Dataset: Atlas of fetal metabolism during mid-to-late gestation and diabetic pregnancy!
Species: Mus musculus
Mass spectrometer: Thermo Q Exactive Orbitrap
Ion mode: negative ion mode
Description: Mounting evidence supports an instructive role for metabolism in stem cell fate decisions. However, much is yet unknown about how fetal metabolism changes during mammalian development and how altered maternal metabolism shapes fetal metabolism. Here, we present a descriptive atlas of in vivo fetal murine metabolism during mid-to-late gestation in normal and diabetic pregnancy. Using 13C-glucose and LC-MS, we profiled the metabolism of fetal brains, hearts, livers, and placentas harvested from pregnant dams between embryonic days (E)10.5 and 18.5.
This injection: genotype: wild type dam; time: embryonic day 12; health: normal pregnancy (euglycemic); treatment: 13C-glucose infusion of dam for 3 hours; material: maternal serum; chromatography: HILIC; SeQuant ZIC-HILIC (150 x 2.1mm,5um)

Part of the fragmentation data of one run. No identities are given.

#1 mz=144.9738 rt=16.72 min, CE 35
56.9943 999
60.9916 143
100.9839 183

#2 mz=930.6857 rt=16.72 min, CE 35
71.0446 69
107.1308 71
374.1025 86
400.8663 189
502.3469 92
506.8280 93
612.7936 708
718.7607 999
824.7272 502

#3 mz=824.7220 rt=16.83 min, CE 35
188.9379 155
201.8096 151
295.2032 132
365.8956 123
400.8653 256
506.8311 436
612.7922 999
718.7541 396

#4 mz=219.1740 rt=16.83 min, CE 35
219.0878 11
219.1395 11
219.1742 999
219.2504 6
219.2722 6

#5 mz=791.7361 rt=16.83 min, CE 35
74.9608 709
92.0930 728
102.0175 771
150.0139 873
194.9047 922
230.0056 780
383.0311 860
442.4898 841
444.3728 999
450.8419 847

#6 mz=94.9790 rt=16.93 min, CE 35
76.9684 999
94.9790 710

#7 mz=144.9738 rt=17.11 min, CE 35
56.9943 999
60.9916 145
99.0411 22
100.9840 196

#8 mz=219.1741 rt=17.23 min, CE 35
219.0782 8
219.1398 9
219.1743 999
219.2169 6
219.2588 12

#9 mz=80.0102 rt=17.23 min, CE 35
61.9690 999
63.9610 713
71.9232 635

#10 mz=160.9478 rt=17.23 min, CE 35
60.9916 999
72.9682 632
94.9913 10
95.9841 10
115.0151 12
116.9579 130
120.9707 70

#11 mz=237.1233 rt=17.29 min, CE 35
72.9681 108
166.0529 94
193.1329 157
196.9822 54
237.1232 999

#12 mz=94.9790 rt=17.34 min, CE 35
58.9704 12
76.9684 999
76.9885 13
94.9790 650

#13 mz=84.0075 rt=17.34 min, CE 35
53.1880 360
54.7867 400
59.9270 393
60.9915 999
63.3641 363
65.6665 402
71.6236 348

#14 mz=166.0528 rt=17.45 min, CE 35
56.9943 34
59.9838 7
60.9916 96
68.9942 185
79.9557 328
80.9635 26
96.9865 6
122.0312 11
122.9659 332
136.0511 7
140.9764 182
149.0968 6
166.0527 999

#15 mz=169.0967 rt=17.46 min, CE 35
64.9941 55
71.0126 89
125.0961 157
142.1217 68
169.0966 999

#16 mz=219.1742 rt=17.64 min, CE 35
219.0764 6
219.0975 7
219.1298 13
219.1742 999
219.2087 13
219.2610 12

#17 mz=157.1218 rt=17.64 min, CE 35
74.0231 27
74.9922 330
75.9929 41
78.9579 31
90.9698 793
94.9789 40
103.9309 26
113.0595 66
157.1220 999

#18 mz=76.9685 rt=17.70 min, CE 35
58.9703 20
59.9837 13
76.9684 999

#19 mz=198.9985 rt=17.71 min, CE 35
58.9923 224
60.9916 159
68.9942 271
72.8924 12
72.9679 18
128.9555 14
128.9952 999
129.0310 20
130.9908 29
135.0445 13
146.9860 151
154.9143 25
154.9583 28
181.1328 12

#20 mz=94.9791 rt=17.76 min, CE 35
58.9704 13
76.9684 999
94.9790 676

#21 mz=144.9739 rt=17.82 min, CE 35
56.9943 999
60.9915 125
61.9606 15
64.9951 17
83.0483 42
99.0411 55
100.9840 161
101.0592 65

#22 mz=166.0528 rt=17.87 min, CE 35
56.9943 14
60.9916 53
68.9942 165
79.9557 350
80.9636 28
121.0274 8
122.0313 12
122.9659 129
140.9763 76
166.0527 999

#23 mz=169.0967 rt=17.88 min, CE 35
125.0958 154
169.0966 999

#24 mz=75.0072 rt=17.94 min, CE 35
58.5411 28
58.8579 34
72.9913 76
75.0071 999

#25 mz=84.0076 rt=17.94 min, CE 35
52.6181 858
53.0459 963
58.1007 923
61.5028 879
69.9267 999

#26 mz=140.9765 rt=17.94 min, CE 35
54.0501 16
56.9942 46
60.9916 34
74.9922 999
75.9928 78
90.9698 68
122.9656 24

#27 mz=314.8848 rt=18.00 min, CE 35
50.0489 70
248.9264 180
274.8921 128
288.9275 101
296.8737 999
314.8838 730

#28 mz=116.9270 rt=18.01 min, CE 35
59.0123 35
60.9916 999
66.9467 17
71.0487 18
72.9682 413
73.0278 163
74.9922 52
89.9076 17
90.9697 33
99.9241 153
116.9269 841

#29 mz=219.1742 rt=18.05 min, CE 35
219.0823 10
219.1300 12
219.1743 999
219.2088 11
219.2545 9

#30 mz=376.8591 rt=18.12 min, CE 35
60.9914 418
64.0842 274
92.9617 248
125.1667 278
169.2190 263
314.8961 543
336.8687 359
357.7343 300
366.7118 308
376.8592 999

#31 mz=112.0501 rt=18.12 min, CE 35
51.1507 61
55.5664 73
56.6455 75
68.9942 682
77.5689 78
91.2428 185
112.0501 999

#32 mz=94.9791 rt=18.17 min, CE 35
58.9704 15
76.9684 999
94.9790 692

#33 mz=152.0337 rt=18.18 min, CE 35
50.9200 74
78.9577 160
122.0359 282
122.1311 90
152.0338 999

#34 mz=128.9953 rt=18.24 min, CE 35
58.9924 877
66.9100 26
68.9942 764
85.0279 80
128.9952 999

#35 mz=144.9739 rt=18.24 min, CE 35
56.9943 999
60.9918 117
71.0490 36
83.0490 74
99.0416 42
100.9839 181
101.0595 104

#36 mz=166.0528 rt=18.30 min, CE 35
56.9942 8
60.9916 39
68.9942 168
79.9557 358
79.9757 9
80.9635 30
122.0310 8
122.9659 137
140.9766 65
140.9871 9
166.0527 999

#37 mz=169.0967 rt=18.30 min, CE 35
66.9171 68
67.9383 75
77.9519 78
125.0956 186
142.1213 105
150.9366 90
169.0969 999

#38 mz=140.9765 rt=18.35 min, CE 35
51.9263 12
56.9942 70
60.9916 20
71.9518 14
72.0771 14
74.9922 999
75.9931 81
122.9659 39
132.1398 20

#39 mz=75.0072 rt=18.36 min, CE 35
52.8556 33
58.9966 27
65.3101 31
70.6940 37
72.9914 58
73.0277 39
75.0071 999

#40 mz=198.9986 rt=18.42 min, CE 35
58.9923 237
61.9769 12
68.9942 286
78.9575 21
97.0933 13
128.9952 999
130.9910 28
146.9859 150
154.9580 119
155.1050 17
172.9751 22
176.9394 21
180.9552 21
